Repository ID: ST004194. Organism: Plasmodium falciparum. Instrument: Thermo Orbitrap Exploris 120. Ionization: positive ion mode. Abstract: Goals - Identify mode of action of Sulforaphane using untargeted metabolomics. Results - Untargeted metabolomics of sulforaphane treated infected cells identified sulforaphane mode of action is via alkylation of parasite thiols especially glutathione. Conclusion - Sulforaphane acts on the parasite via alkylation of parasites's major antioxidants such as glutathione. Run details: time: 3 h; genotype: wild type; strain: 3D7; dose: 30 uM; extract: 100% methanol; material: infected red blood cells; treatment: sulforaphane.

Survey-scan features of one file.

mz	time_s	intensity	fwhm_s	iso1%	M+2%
954.686	773	5.4e5	37	-	-
527.887	773	5.0e5	46	-	-
855.767	773	5.0e5	23	-	-
854.296	773	4.7e5	31	-	-
448.851	773	4.1e5	40	-	-
897.758	773	3.9e5	27	-	-
656.803	773	3.4e5	19	-	-
739.314	773	3.3e5	21	-	-
170.950	773	3.2e5	42	-	-
870.703	773	3.0e5	35	-	-
550.870	773	2.4e5	32	-	-
128.956	774	1.7e6	7	-	-
769.812	774	1.4e6	35	-	-
685.830	774	1.0e6	35	-	-
826.740	774	8.6e5	35	-	-
242.642	774	8.5e5	19	31	-
274.936	774	5.6e5	53	-	-
102.974	774	5.1e5	43	-	-
168.950	774	5.1e5	8	-	-
487.842	774	4.8e5	37	-	-
949.270	774	3.8e5	26	-	-
834.287	774	3.5e5	15	-	-
484.277	774	3.2e5	16	-	-
937.777	775	1.2e6	31	-	-
113.107	775	8.3e5	30	-	-
723.476	775	5.9e5	73	-	-
655.833	775	5.5e5	41	-	-
581.838	775	4.4e5	26	-	-
541.820	775	4.2e5	30	-	-
687.803	775	3.9e5	31	-	-
762.766	775	2.3e5	42	-	-
760.794	775	1.7e6	38	-	-
853.794	775	1.6e6	34	-	-
804.758	775	1.4e6	37	13	-
844.776	775	1.2e6	34	-	-
780.803	775	1.2e6	34	-	-
727.821	775	1.2e6	37	-	-
926.786	775	1.1e6	25	-	-
276.915	775	9.3e5	48	-	-
948.768	775	9.2e5	32	-	-
833.785	775	8.8e5	35	-	-
1021.759	775	7.5e5	26	23	-
342.886	775	7.1e5	40	-	-
1012.741	775	7.0e5	30	-	-
130.958	775	6.3e5	49	-	-
802.785	775	6.1e5	25	-	-
382.879	775	4.4e5	39	-	-
866.732	775	4.1e5	35	-	-
634.852	775	3.2e5	28	-	-
885.296	775	2.9e5	41	-	-
877.749	775	2.7e5	22	-	-
488.843	775	2.6e5	44	-	-
711.757	775	2.4e5	22	-	-
70.317	775	2.3e5	37	-	-
802.816	775	2.3e5	38	-	-
1011.771	775	2.3e5	11	-	-
611.869	775	2.3e5	21	55	-
79.648	775	2.3e5	37	-	-
750.305	775	2.2e5	19	82	-
782.776	776	2.0e6	39	-	-
842.804	776	1.2e6	34	-	-
928.759	776	1.2e6	37	-	-
234.926	776	5.6e5	34	-	-
464.857	776	5.1e5	37	-	-
771.785	776	4.4e5	23	-	-
815.749	776	3.3e5	24	-	-
980.270	776	3.0e5	30	-	-
918.269	776	2.9e5	17	-	-
168.951	776	2.8e5	21	-	-
927.288	776	2.5e5	39	-	-
991.261	776	2.5e5	26	124	-
770.815	776	2.3e5	40	-	-
749.803	777	8.0e5	35	-	-
813.776	777	5.2e5	27	-	-
932.704	777	4.0e5	30	-	-
759.323	777	3.2e5	20	-	-
789.822	777	3.2e5	31	-	-
531.832	777	3.1e5	26	-	-
686.332	777	2.3e5	33	-	-
970.750	778	4.6e5	7	-	-
729.794	778	4.2e5	27	-	-
907.279	778	3.6e5	32	-	-
656.834	778	3.2e5	30	-	-
72.759	778	2.3e5	39	-	-
398.885	779	1.6e6	39	-	-
811.803	779	1.5e6	37	19	-
764.740	779	1.1e6	40	10	-
791.794	779	9.4e5	26	-	-
698.768	779	8.7e5	39	-	-
866.758	779	5.6e5	33	-	-
634.820	779	5.0e5	30	-	-
1022.261	779	3.0e5	22	-	-
528.888	779	2.8e5	37	-	-
728.323	779	2.7e5	35	-	-
594.803	779	2.6e5	9	-	-
976.668	779	2.6e5	34	-	-
678.770	779	2.3e5	33	-	-
420.867	780	1.3e6	41	-	-
341.886	780	1.3e6	47	-	-
742.758	780	7.6e5	40	-	-
358.919	780	6.2e5	53	-	-
1032.751	780	4.8e5	34	-	-
1001.750	780	4.7e5	25	-	-
739.815	780	4.0e5	27	-	-
740.784	780	3.7e5	29	-	-
781.305	780	3.3e5	17	63	-
981.741	780	3.3e5	20	-	-
1043.741	780	3.2e5	23	-	-
793.767	780	3.2e5	20	-	-
603.820	780	3.1e5	14	-	-
667.793	780	3.0e5	40	-	-
751.775	780	2.9e5	14	-	-
583.811	780	2.9e5	12	-	-
908.749	780	2.8e5	14	-	-
539.847	780	2.6e5	11	-	-
980.771	780	2.4e5	16	-	-
957.787	780	2.3e5	33	-	-
292.921	780	2.3e5	29	-	-
834.787	780	2.3e5	16	-	-
990.759	781	1.5e6	39	-	-
875.776	781	8.9e5	31	-	-
212.936	781	6.1e5	54	-	-
623.830	781	5.4e5	36	-	-
509.850	781	3.8e5	38	-	-
320.904	781	3.3e5	47	-	-
404.887	781	3.0e5	42	-	-
561.829	781	2.7e5	28	-	-
783.779	781	2.5e5	40	-	-
938.779	781	2.2e5	32	-	-
447.850	782	9.4e5	39	-	-
862.813	782	6.9e5	37	-	-
625.789	782	4.5e5	11	-	-
865.287	782	3.7e5	32	64	-
910.722	782	3.6e5	28	-	-
637.797	782	3.4e5	27	-	-
843.305	782	3.1e5	25	-	-
854.797	782	3.1e5	22	-	-
801.314	782	3.1e5	30	-	-
709.784	782	3.0e5	27	-	-
645.811	782	2.9e5	28	-	-
949.771	782	2.6e5	14	-	-
601.847	783	5.4e5	25	-	-
896.287	783	4.5e5	30	-	-
915.795	783	2.9e5	36	-	-
724.479	784	3.4e5	56	-	-
81.045	785	1.1e6	135	-	-
128.957	785	7.8e5	16	-	-
274.920	785	4.4e5	25	-	-
274.902	786	3.5e5	19	-	-
959.759	786	6.8e5	35	-	-
779.834	786	2.6e5	5	-	-
203.053	786	2.6e5	14	-	-
234.928	787	2.5e5	44	-	-
475.303	788	3.6e5	37	-	-
424.250	791	3.1e5	98	-	-
845.778	791	2.4e5	4	-	-
477.332	792	2.2e6	109	-	-
234.912	792	4.4e5	13	-	-
468.708	793	3.5e5	14	-	-
427.218	794	2.8e5	27	-	-
479.197	795	4.2e5	25	-	-
128.957	796	4.3e5	4	-	-
128.959	796	2.6e5	4	-	-
426.215	798	1.4e6	81	-	-
475.308	798	3.1e5	20	-	-
304.162	798	3.0e5	14	-	-
207.124	799	2.4e5	66	-	-
468.206	800	7.0e5	77	-	-
261.131	801	2.5e5	47	-	-
426.716	802	6.5e5	85	-	-
416.227	805	2.8e5	37	-	-
486.317	805	2.3e5	22	-	-
405.236	806	2.4e5	19	-	-
410.234	807	6.8e5	44	16	-
166.089	808	1.5e6	20	-	-
423.247	808	1.3e6	103	-	-
81.045	808	9.1e5	52	-	-
478.335	808	2.6e5	48	-	-
636.402	811	2.3e5	25	-	-
415.725	812	1.2e6	45	-	-
404.734	813	8.6e5	26	-	-
118.086	814	1.7e6	20	-	-
373.734	814	1.3e6	36	-	-
188.116	815	3.3e5	11	-	-
404.233	817	1.8e6	37	-	-
362.743	817	1.1e6	45	23	-
635.399	818	4.7e5	38	-	-
78.056	818	4.2e5	25	-	-
704.503	818	3.9e5	45	-	-
473.340	818	2.4e5	17	-	-
464.836	820	6.7e5	39	38	-
475.827	820	5.5e5	39	-	-
453.316	820	2.5e5	17	-	-
227.181	821	3.2e5	52	-	-
118.086	824	2.1e6	8	-	-
464.335	824	1.4e6	37	18	-
497.337	827	2.4e5	42	-	-
102.128	828	6.2e5	28	-	-
130.159	828	4.1e5	36	-	-
199.180	828	3.6e5	148	-	-
